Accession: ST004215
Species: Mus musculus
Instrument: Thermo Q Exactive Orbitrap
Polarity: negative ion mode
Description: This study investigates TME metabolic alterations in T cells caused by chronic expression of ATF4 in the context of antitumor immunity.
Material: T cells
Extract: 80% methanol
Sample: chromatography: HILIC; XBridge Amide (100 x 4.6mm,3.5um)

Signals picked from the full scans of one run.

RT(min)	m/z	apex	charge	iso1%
8.86	131.0926	1.4e5	-	-
8.86	191.0560	1.2e5	-	-
8.86	271.1031	6.7e4	-	-
8.86	185.1183	5.1e4	-	-
8.86	103.0230	4.4e4	-	-
8.86	237.0614	3.9e4	-	-
8.86	131.1114	3.5e4	-	-
8.86	78.9861	3.1e4	-	-
8.86	88.9795	3.0e4	-	-
8.86	241.1805	2.8e4	-	-
8.86	293.1252	2.7e4	-	-
8.89	89.0469	3.4e5	-	-
8.89	130.1269	2.7e5	-	-
8.89	212.0329	2.2e5	-	-
8.89	89.0029	1.6e5	-	-
8.89	157.0618	1.1e5	-	-
8.89	147.0450	1.1e5	-	-
8.89	211.0011	8.6e4	-	-
8.89	146.0247	8.5e4	-	-
8.89	116.1048	8.2e4	-	-
8.89	119.0696	4.4e4	-	-
8.89	198.0535	4.3e4	-	-
8.89	201.0880	4.0e4	-	-
8.89	171.0410	3.4e4	-	-
8.89	141.0555	3.0e4	-	-
8.92	165.0192	5.8e5	1	8
8.92	165.0404	1.8e5	-	-
8.92	119.0390	9.0e4	-	-
8.92	131.0762	9.0e4	-	-
8.92	156.9974	7.4e4	-	-
8.92	275.0537	6.7e4	-	-
8.92	135.8947	5.7e4	-	-
8.92	174.0772	4.7e4	-	-
8.92	141.0668	4.6e4	-	-
8.92	284.2676	4.1e4	-	-
8.92	144.0416	4.1e4	-	-
8.94	239.0770	1.3e5	-	-
8.94	100.0401	3.5e4	-	-
8.94	192.0876	3.4e4	-	-
8.94	161.0357	3.3e4	-	-
